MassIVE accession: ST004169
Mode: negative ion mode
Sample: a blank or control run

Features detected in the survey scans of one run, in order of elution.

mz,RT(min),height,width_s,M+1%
106.040,13.15,4.7e5,16,-
166.053,13.25,2.3e6,115,-
137.011,13.29,2.4e5,174,-
89.023,13.46,1.6e6,355,-
94.979,13.52,2.3e6,14,-
101.059,13.52,1.6e6,85,-
106.040,13.62,6.7e5,8,-
109.039,13.62,4.0e5,79,-
136.998,13.72,1.7e6,175,-
84.008,13.76,1.5e6,40,-
94.979,13.79,2.2e6,22,-
84.008,14.13,1.4e6,8,-
222.041,14.16,7.7e5,8,-
106.040,14.16,5.4e5,13,-
238.890,14.27,6.6e5,18,-
94.979,14.33,2.2e6,30,-
101.059,14.63,1.5e6,12,-
248.972,14.73,1.4e6,8,-
101.059,14.83,1.5e6,27,-
166.053,14.90,2.0e6,43,-
118.003,14.94,3.7e6,8,-
248.972,14.97,4.6e6,8,-
94.979,15.08,2.3e6,33,-
86.023,15.08,1.0e6,121,-
118.003,15.21,3.3e6,20,-
137.011,15.21,1.9e5,40,-
84.008,15.25,1.4e6,18,-
101.059,15.38,1.5e6,26,-
94.979,15.47,2.0e6,15,-
143.106,15.55,1.5e6,110,-
80.010,15.68,3.4e5,72,-
184.966,15.68,2.5e5,85,-
188.938,15.68,2.2e5,79,-
118.003,15.72,2.8e6,15,-
100.984,15.72,2.4e6,63,-
162.959,15.72,6.0e5,97,-
334.895,15.72,2.2e5,27,-
400.866,15.72,2.0e5,23,-
137.011,15.72,1.9e5,133,-
144.974,15.75,6.1e5,79,-
228.930,15.75,4.3e5,46,-
268.923,15.75,1.9e5,35,-
118.003,15.89,2.6e6,15,-
96.968,15.93,7.1e5,898,-
84.008,16.03,1.3e6,17,-
118.003,16.07,2.7e6,25,-
94.979,16.07,2.1e6,21,-
87.044,16.13,8.4e5,127,-
106.040,16.21,3.1e5,21,-
94.979,16.28,2.1e6,11,-
101.059,16.31,1.6e6,29,-
84.008,16.34,1.3e6,19,-
118.003,16.48,2.3e6,48,-
136.998,16.48,1.2e6,122,-
84.008,16.59,1.3e6,35,-
94.979,16.73,2.2e6,14,-
166.053,16.73,1.9e6,97,-
101.059,16.86,1.5e6,47,-
86.023,16.89,9.5e5,91,3
94.979,16.93,2.1e6,29,-
106.040,17.41,3.9e5,9,-
118.003,17.52,2.2e6,23,-
101.059,17.59,1.4e6,21,-
118.003,17.69,2.1e6,29,-
166.053,17.73,2.0e6,73,-
100.984,17.80,8.3e5,19,-
84.008,17.90,1.3e6,69,-
111.018,18.01,4.6e5,91,-
94.979,18.04,2.1e6,21,-
100.984,18.04,8.1e5,13,-
118.003,18.18,1.7e6,17,-
94.992,18.18,7.0e5,150,-
143.106,18.21,1.5e6,234,-
94.979,18.28,2.1e6,38,-
86.023,18.28,7.0e5,8,-
87.044,18.42,6.7e5,29,6
118.003,18.49,1.5e6,42,-
101.059,18.49,1.4e6,42,-
84.008,18.49,1.2e6,13,-
86.023,18.56,6.7e5,131,-
101.059,18.81,1.4e6,27,-
166.053,18.84,2.0e6,53,-
84.008,18.88,1.1e6,23,-
106.040,18.88,4.0e5,11,-
94.979,19.02,2.1e6,19,-
84.008,19.09,1.1e6,42,-
87.044,19.09,6.4e5,60,-
129.091,19.13,7.2e5,78,-
100.984,19.13,5.9e5,15,-
94.979,19.16,2.0e6,21,-
118.003,19.16,1.5e6,43,-
129.091,19.44,6.8e5,13,-
94.992,19.52,9.1e5,51,-
100.984,19.66,5.8e5,17,-
84.008,19.69,1.0e6,9,-
94.979,19.76,1.9e6,24,1
111.018,19.94,4.2e5,115,-
84.008,19.98,1.0e6,13,-
94.979,20.08,2.0e6,27,-
87.044,20.08,6.3e5,11,-
143.106,20.12,1.4e6,17,-
87.044,20.26,6.0e5,28,-
94.979,20.40,1.8e6,15,-
84.008,20.47,9.7e5,19,-
94.992,20.58,1.0e6,55,-
94.979,20.62,1.8e6,51,-
87.044,20.72,5.5e5,10,-
84.008,20.86,9.5e5,15,-
94.992,21.08,9.9e5,34,-
84.008,21.15,9.7e5,17,-
87.044,21.15,5.8e5,11,-
143.106,21.18,1.3e6,11,-
87.044,21.32,5.5e5,28,-
121.028,21.36,9.6e5,19,-
143.106,21.43,1.4e6,45,-
94.992,21.50,1.1e6,109,-
328.924,21.50,2.1e5,310,-
172.969,21.57,3.3e5,292,-
94.979,21.64,1.7e6,30,-
120.971,21.75,3.7e5,344,-
111.019,21.86,3.9e5,41,-
109.039,22.22,5.9e5,480,-
106.040,22.22,5.8e5,89,6
136.050,22.22,1.8e5,50,-
250.947,22.26,2.7e5,273,-
143.106,22.33,1.3e6,22,-
116.927,22.55,8.6e5,29,-
130.945,22.59,2.2e5,286,-
83.024,22.66,3.4e5,92,-
90.970,22.80,3.6e5,745,-
100.984,22.87,5.5e5,57,-
320.042,22.94,1.9e6,14,-
232.036,22.94,1.3e6,12,-
166.014,22.94,8.0e5,14,-
156.006,22.94,5.2e5,14,-
390.048,22.94,4.5e5,10,-
249.052,22.94,3.9e5,14,-
265.147,22.94,2.8e5,18,-
340.093,22.94,2.3e5,16,-
352.094,22.94,1.9e5,16,-
208.025,22.97,1.6e8,10,11
251.031,22.97,1.7e7,10,12
207.041,22.97,5.8e6,10,13
185.993,22.97,3.0e6,10,8
160.009,22.97,2.6e6,6,-
165.019,22.97,1.5e6,18,-
252.028,22.97,4.8e5,12,-
235.036,22.97,4.2e5,20,-
297.152,22.97,4.1e5,12,-
142.014,22.97,3.5e5,10,-
230.030,22.97,3.3e5,16,-
213.017,22.97,2.6e5,26,-
338.053,22.97,2.4e5,16,-
174.980,22.97,2.4e5,12,-
361.094,22.97,2.4e5,12,-
222.041,22.97,2.2e5,6,-
142.003,22.97,2.1e5,37,-
235.120,22.97,2.1e5,16,-
242.031,22.97,1.9e5,34,-
296.042,22.97,1.9e5,10,-
273.088,22.97,1.9e5,26,-
180.030,23.01,4.8e7,10,10
118.003,23.01,3.5e7,10,4
351.037,23.01,1.6e6,14,16
311.167,23.01,1.1e6,14,18
106.003,23.01,9.2e5,71,-
149.987,23.01,5.4e5,34,-
277.183,23.01,5.1e5,14,-
149.988,23.01,4.5e5,14,-
299.042,23.01,4.3e5,37,-
377.016,23.01,4.1e5,10,-
119.000,23.01,3.2e5,10,-
330.027,23.01,2.6e5,12,-
233.153,23.01,2.5e5,74,-
103.013,23.01,2.4e5,44,-
264.034,23.01,2.4e5,22,-
149.985,23.01,1.9e5,12,-
160.998,23.01,1.8e5,12,-
349.021,23.04,6.3e7,10,16
174.006,23.04,6.0e7,10,16
179.020,23.04,4.1e7,14,7
376.032,23.04,9.7e5,10,-
180.017,23.04,6.9e5,12,-
247.036,23.04,6.2e5,12,-
337.022,23.04,4.8e5,10,-
248.079,23.04,3.8e5,16,-
149.998,23.04,3.2e5,8,-
347.053,23.04,2.7e5,10,-
118.007,23.04,2.7e5,12,-
232.025,23.04,2.6e5,8,-
248.581,23.04,2.3e5,12,-
238.036,23.04,2.3e5,20,-
294.015,23.04,1.9e5,12,-
310.011,23.04,1.8e5,12,-
151.039,23.04,1.7e5,26,-
406.900,23.04,1.7e5,30,-
348.037,23.07,2.1e7,10,16
160.009,23.07,1.7e7,8,15
321.026,23.07,1.0e7,10,17
161.993,23.07,3.2e6,12,11
